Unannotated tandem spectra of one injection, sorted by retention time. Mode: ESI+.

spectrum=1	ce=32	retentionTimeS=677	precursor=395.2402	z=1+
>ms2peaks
65.899 | 1422
72.938 | 1549
76.959 | 1489
193.937 | 1467
293.117 | 2278
331.168 | 2445
345.114 | 8511
349.180 | 2790
363.121 | 10000
381.137 | 3322
END

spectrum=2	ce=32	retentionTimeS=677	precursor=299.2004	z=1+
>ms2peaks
84.960 | 1052
129.070 | 786
171.118 | 1053
198.856 | 743
239.183 | 807
281.052 | 886
281.192 | 1443
283.046 | 914
285.029 | 1030
299.203 | 10000
END

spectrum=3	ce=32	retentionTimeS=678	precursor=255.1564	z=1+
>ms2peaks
84.081 | 2168
84.959 | 10000
127.037 | 3203
139.073 | 8598
196.922 | 6279
223.064 | 2666
225.045 | 4141
227.025 | 5049
240.939 | 6127
241.040 | 7967
END

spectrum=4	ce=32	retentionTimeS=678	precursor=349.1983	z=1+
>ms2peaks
174.990 | 225
183.034 | 211
287.132 | 961
301.148 | 207
305.142 | 1825
313.145 | 735
323.155 | 672
331.159 | 2095
335.178 | 224
349.194 | 10000
END

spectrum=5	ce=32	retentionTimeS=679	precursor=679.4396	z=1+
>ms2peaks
333.203 | 687
351.214 | 10000
END

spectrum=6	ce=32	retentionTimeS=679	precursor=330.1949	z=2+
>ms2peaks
231.175 | 1024
249.185 | 2451
275.201 | 2795
287.133 | 1245
305.142 | 10000
306.149 | 1097
323.153 | 5962
349.169 | 5776
350.171 | 881
367.178 | 1423
END

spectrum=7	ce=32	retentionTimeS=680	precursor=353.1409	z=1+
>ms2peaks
72.937 | 853
184.992 | 1015
255.086 | 403
303.104 | 1776
307.178 | 463
317.212 | 736
321.116 | 10000
334.210 | 1184
335.212 | 3234
339.125 | 3446
END

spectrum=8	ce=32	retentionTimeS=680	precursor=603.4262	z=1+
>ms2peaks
53.249 | 7617
53.527 | 8613
65.626 | 8247
127.565 | 9204
133.054 | 9072
255.475 | 9692
258.615 | 9175
338.451 | 10000
END

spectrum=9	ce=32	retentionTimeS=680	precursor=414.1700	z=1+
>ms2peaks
292.113 | 4643
301.143 | 4456
305.140 | 2172
306.147 | 8537
320.108 | 3010
324.158 | 4049
332.163 | 3478
350.173 | 3714
368.185 | 8206
386.194 | 10000
END

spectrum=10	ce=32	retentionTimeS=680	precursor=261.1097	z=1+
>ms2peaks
84.960 | 6638
133.020 | 3954
135.014 | 10000
153.025 | 5477
169.927 | 3177
186.931 | 4555
201.046 | 6450
203.108 | 3167
214.963 | 8330
247.051 | 6752
END

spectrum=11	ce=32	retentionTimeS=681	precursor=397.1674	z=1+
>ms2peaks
277.149 | 1786
303.121 | 5801
307.177 | 2330
321.132 | 3638
323.221 | 2298
329.125 | 3590
333.194 | 1777
347.134 | 7943
365.156 | 10000
383.172 | 9028
END

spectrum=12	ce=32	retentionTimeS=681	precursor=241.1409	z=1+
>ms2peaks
84.960 | 1282
105.034 | 2084
182.941 | 1124
183.912 | 10000
201.922 | 2781
209.062 | 1818
209.116 | 4075
227.026 | 1759
227.936 | 2742
229.004 | 2285
END

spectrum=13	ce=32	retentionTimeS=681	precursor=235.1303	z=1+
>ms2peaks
84.960 | 2937
105.070 | 1277
119.086 | 1848
145.017 | 1296
163.028 | 1251
188.969 | 1606
189.044 | 2496
203.048 | 1203
207.054 | 2991
235.129 | 10000
END

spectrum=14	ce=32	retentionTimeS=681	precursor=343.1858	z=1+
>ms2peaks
113.061 | 4088
220.887 | 3942
297.878 | 10000
315.888 | 6740
329.157 | 5949
END

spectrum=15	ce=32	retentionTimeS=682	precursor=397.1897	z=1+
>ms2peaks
56.965 | 1521
223.100 | 983
277.148 | 1782
285.161 | 950
303.122 | 6553
321.136 | 4771
329.142 | 2280
347.153 | 2413
365.164 | 6758
383.174 | 10000
END

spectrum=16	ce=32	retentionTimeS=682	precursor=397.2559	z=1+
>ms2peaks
56.965 | 1709
223.100 | 1010
277.148 | 1708
303.122 | 6494
321.136 | 4915
329.143 | 2327
347.153 | 2546
365.164 | 7085
383.174 | 10000
397.261 | 7002
END

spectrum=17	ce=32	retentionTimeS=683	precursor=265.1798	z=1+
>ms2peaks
91.054 | 2666
105.070 | 2634
131.086 | 3921
145.101 | 2458
187.148 | 4854
201.163 | 3562
205.158 | 2932
219.174 | 4121
247.169 | 6655
265.182 | 10000
END

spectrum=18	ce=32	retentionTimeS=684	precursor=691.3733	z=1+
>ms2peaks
277.148 | 1927
303.121 | 7285
321.139 | 4978
329.143 | 5244
347.154 | 6318
365.164 | 10000
383.174 | 9385
629.336 | 4500
655.357 | 2024
691.376 | 2803
END

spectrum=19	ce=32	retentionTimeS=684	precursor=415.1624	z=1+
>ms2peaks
174.990 | 5288
247.062 | 2820
265.074 | 5449
283.084 | 3049
303.127 | 4158
321.141 | 10000
337.128 | 3860
339.146 | 4771
365.156 | 4294
383.175 | 7974
END

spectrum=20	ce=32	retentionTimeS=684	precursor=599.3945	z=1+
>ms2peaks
69.070 | 6929
93.070 | 5366
95.085 | 6729
105.069 | 5107
117.070 | 5986
131.085 | 6230
143.086 | 5127
145.102 | 8301
147.079 | 5884
277.176 | 10000
END

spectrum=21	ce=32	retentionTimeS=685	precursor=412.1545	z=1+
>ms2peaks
55.935 | 3567
165.971 | 2428
290.098 | 10000
304.135 | 3745
318.101 | 4026
322.138 | 1971
336.109 | 2539
362.121 | 3550
366.165 | 4153
384.176 | 9316
END

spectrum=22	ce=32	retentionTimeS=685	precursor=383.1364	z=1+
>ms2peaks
56.965 | 1879
140.984 | 1922
174.991 | 3166
265.074 | 3754
277.147 | 2191
303.123 | 9884
321.136 | 10000
329.143 | 4000
347.155 | 2578
365.164 | 9934
END

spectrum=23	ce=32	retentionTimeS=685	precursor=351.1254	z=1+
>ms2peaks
128.963 | 708
170.975 | 972
202.874 | 1108
218.868 | 1577
220.884 | 765
304.940 | 1704
315.197 | 1063
319.102 | 1301
322.949 | 1072
333.201 | 10000
END

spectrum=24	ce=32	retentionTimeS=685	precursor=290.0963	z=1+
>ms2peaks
55.935 | 10000
72.937 | 4910
84.960 | 3135
90.948 | 3411
165.971 | 5645
203.882 | 3140
216.888 | 2366
218.869 | 6089
242.074 | 3618
258.055 | 3293
END

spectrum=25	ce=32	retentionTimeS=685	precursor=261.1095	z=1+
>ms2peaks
84.960 | 9556
135.014 | 10000
153.025 | 9051
169.927 | 7718
201.045 | 7646
204.939 | 5138
214.962 | 8450
232.976 | 5006
247.003 | 3829
248.898 | 3820
END

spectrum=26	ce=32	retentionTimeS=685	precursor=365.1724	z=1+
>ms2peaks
56.965 | 4816
174.990 | 7476
218.868 | 7591
220.884 | 3852
303.122 | 10000
321.136 | 9702
329.144 | 4866
329.244 | 4200
336.935 | 9707
347.154 | 3877
END

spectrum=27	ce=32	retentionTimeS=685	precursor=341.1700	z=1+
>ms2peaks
57.070 | 2918
81.070 | 4613
131.086 | 2887
246.169 | 2992
302.810 | 3536
305.194 | 3849
309.145 | 6909
323.127 | 4715
323.201 | 6255
327.157 | 10000
END

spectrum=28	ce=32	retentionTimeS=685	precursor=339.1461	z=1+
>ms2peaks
202.874 | 7312
218.868 | 5930
219.876 | 3021
220.882 | 5247
304.941 | 4301
310.932 | 7736
321.135 | 10000
322.951 | 5099
328.945 | 3890
339.147 | 7986
END

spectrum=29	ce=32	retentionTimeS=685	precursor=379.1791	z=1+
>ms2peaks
56.965 | 1289
72.935 | 1300
281.156 | 1100
285.151 | 1471
303.165 | 2874
329.147 | 2290
347.158 | 3682
365.160 | 10000
END

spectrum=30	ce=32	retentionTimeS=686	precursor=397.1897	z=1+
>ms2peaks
56.965 | 1198
277.148 | 1234
285.154 | 1177
303.122 | 6069
311.211 | 921
321.134 | 4338
329.143 | 2000
347.156 | 2764
365.163 | 6343
383.173 | 10000
END

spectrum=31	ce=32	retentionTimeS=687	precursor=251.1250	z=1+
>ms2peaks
84.960 | 2480
98.985 | 1993
149.061 | 2090
161.012 | 3163
173.012 | 5965
188.971 | 4988
205.123 | 1986
206.981 | 10000
218.981 | 4435
236.993 | 7176
END

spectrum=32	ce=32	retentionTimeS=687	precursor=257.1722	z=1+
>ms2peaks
84.960 | 1041
182.909 | 305
196.923 | 413
200.921 | 532
210.950 | 414
216.916 | 508
224.919 | 665
229.075 | 334
242.929 | 3010
257.174 | 10000
END

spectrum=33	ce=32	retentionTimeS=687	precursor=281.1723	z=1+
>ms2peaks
149.025 | 8416
197.886 | 4041
207.138 | 4610
208.883 | 5167
217.124 | 3831
249.149 | 10000
252.885 | 3479
253.881 | 3721
265.017 | 4298
267.005 | 5077
END

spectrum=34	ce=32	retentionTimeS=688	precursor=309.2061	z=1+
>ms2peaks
72.937 | 3018
84.938 | 1944
190.873 | 5504
206.869 | 3730
208.883 | 10000
218.871 | 3606
224.881 | 2214
236.878 | 2607
262.889 | 5910
291.198 | 1900
END

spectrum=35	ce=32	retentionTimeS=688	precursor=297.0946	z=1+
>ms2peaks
73.046 | 1455
181.081 | 1099
225.077 | 1202
253.865 | 1559
265.019 | 2331
266.999 | 1861
279.168 | 954
281.051 | 6307
283.029 | 10000
285.043 | 1642
END

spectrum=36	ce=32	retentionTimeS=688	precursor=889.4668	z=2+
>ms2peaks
129.102 | 6147
157.061 | 3601
203.066 | 7920
387.111 | 3271
405.126 | 7222
407.267 | 3330
476.199 | 3831
504.194 | 6558
1274.713 | 10000
1275.721 | 6040
END

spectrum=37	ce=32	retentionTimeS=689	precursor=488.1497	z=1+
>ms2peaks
55.935 | 2928
72.937 | 2520
356.110 | 3065
382.124 | 4395
410.119 | 4095
412.136 | 4218
413.273 | 2337
438.127 | 3045
456.130 | 10000
470.294 | 3265
END

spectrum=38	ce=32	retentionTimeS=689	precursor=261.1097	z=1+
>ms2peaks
84.960 | 4644
135.014 | 10000
153.025 | 6619
169.924 | 3565
173.051 | 3392
201.046 | 7011
204.939 | 3479
214.961 | 3648
220.881 | 3781
243.104 | 3265
END

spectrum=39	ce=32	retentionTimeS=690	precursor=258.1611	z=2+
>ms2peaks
84.960 | 6271
85.029 | 8580
88.039 | 6234
145.966 | 4628
155.605 | 4804
200.014 | 5605
212.949 | 5382
227.452 | 5538
243.937 | 10000
428.281 | 4851
END

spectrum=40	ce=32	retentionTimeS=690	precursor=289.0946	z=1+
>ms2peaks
84.960 | 992
116.985 | 2395
131.000 | 1266
158.995 | 2578
173.012 | 2654
174.990 | 1744
189.006 | 1296
242.929 | 845
257.114 | 6689
275.077 | 10000
END

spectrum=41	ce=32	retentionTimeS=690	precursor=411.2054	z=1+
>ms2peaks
99.946 | 937
301.148 | 2445
319.159 | 7837
337.166 | 1917
393.198 | 6753
411.208 | 10000
END

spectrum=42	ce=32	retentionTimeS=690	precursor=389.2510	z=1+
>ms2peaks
90.044 | 5135
357.197 | 10000
371.152 | 5507
END

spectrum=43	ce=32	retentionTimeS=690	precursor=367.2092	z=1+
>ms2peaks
59.049 | 641
80.948 | 492
117.091 | 312
119.997 | 301
217.086 | 345
253.122 | 325
289.084 | 307
349.186 | 1044
367.206 | 10000
END

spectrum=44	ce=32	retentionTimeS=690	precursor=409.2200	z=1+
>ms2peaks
56.416 | 1313
172.813 | 1100
391.210 | 1705
409.216 | 10000
END

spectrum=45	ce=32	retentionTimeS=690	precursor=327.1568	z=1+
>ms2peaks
80.948 | 2256
84.960 | 2504
98.984 | 10000
159.043 | 2931
258.084 | 4057
265.045 | 2131
291.197 | 3119
295.192 | 2676
313.206 | 4958
314.084 | 2077
END

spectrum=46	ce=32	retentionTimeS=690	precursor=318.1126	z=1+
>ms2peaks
55.935 | 1713
72.937 | 1255
128.964 | 1504
197.192 | 1185
202.874 | 2035
218.867 | 1384
220.884 | 2686
286.085 | 10000
300.204 | 1589
304.099 | 5093
END

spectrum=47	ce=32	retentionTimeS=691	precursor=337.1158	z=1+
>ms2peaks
202.874 | 1604
208.883 | 1381
218.868 | 4102
220.882 | 1948
258.864 | 947
309.118 | 943
319.108 | 2356
319.226 | 2266
322.922 | 1282
337.112 | 10000
END

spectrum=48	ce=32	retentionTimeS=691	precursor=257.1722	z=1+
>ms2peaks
80.948 | 421
84.960 | 1328
182.909 | 471
200.923 | 452
210.948 | 515
216.914 | 618
224.919 | 898
239.095 | 679
242.930 | 3467
257.172 | 10000
END

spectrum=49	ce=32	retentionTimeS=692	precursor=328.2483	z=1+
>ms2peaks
80.948 | 2881
84.960 | 2979
85.029 | 10000
98.984 | 2683
167.143 | 2815
269.175 | 4280
314.086 | 3193
328.246 | 7812
END

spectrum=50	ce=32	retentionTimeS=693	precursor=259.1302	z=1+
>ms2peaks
84.960 | 851
168.924 | 605
185.928 | 586
203.937 | 651
212.946 | 1203
213.959 | 754
230.956 | 519
231.138 | 626
241.123 | 522
259.131 | 10000
END

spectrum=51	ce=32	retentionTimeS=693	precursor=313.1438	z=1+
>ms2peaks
91.054 | 4265
95.087 | 544
149.023 | 1793
202.876 | 604
220.884 | 553
265.018 | 583
278.943 | 624
281.053 | 1930
283.032 | 1323
299.061 | 10000
END

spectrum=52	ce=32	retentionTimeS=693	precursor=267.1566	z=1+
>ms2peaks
80.946 | 9255
84.960 | 10000
222.886 | 7752
END

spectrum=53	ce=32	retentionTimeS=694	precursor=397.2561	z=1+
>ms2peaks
269.723 | 88
302.824 | 94
305.200 | 118
379.245 | 391
397.258 | 10000
END

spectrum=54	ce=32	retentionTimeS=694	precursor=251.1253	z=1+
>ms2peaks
80.948 | 1832
84.960 | 2134
98.985 | 2081
161.011 | 2949
173.012 | 4865
188.971 | 6058
206.979 | 10000
218.981 | 3999
219.057 | 2026
236.989 | 5713
END

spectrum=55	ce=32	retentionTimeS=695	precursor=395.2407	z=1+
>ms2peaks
210.221 | 410
321.182 | 608
337.183 | 552
359.160 | 894
377.164 | 5229
395.235 | 10000
END

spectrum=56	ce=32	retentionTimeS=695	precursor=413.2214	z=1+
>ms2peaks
142.939 | 10000
171.006 | 1124
189.015 | 1895
301.141 | 6771
303.165 | 2797
321.177 | 5106
339.186 | 1579
347.198 | 822
395.213 | 4783
END

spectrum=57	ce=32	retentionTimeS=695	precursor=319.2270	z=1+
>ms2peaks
84.938 | 1210
201.865 | 1698
202.873 | 5601
203.879 | 1494
218.868 | 7505
219.873 | 1769
220.884 | 10000
230.870 | 1410
301.217 | 1394
304.942 | 3474
END

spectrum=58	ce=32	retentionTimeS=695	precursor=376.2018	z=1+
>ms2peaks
94.044 | 91
219.113 | 195
286.130 | 91
315.184 | 230
331.176 | 169
344.178 | 308
345.197 | 120
358.205 | 82
376.203 | 10000
END

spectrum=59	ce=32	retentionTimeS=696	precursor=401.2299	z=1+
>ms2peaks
383.219 | 161
401.230 | 10000
END

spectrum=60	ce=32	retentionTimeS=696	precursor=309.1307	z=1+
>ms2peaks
72.937 | 51
190.872 | 77
206.869 | 60
208.882 | 128
218.869 | 59
262.891 | 108
309.130 | 10000
END

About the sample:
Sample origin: Homo sapiens
Mass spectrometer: Thermo Q Exactive HF-X Orbitrap
Birth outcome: Live birth
Material: seminal plasma
Clinical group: low semen quality
Sample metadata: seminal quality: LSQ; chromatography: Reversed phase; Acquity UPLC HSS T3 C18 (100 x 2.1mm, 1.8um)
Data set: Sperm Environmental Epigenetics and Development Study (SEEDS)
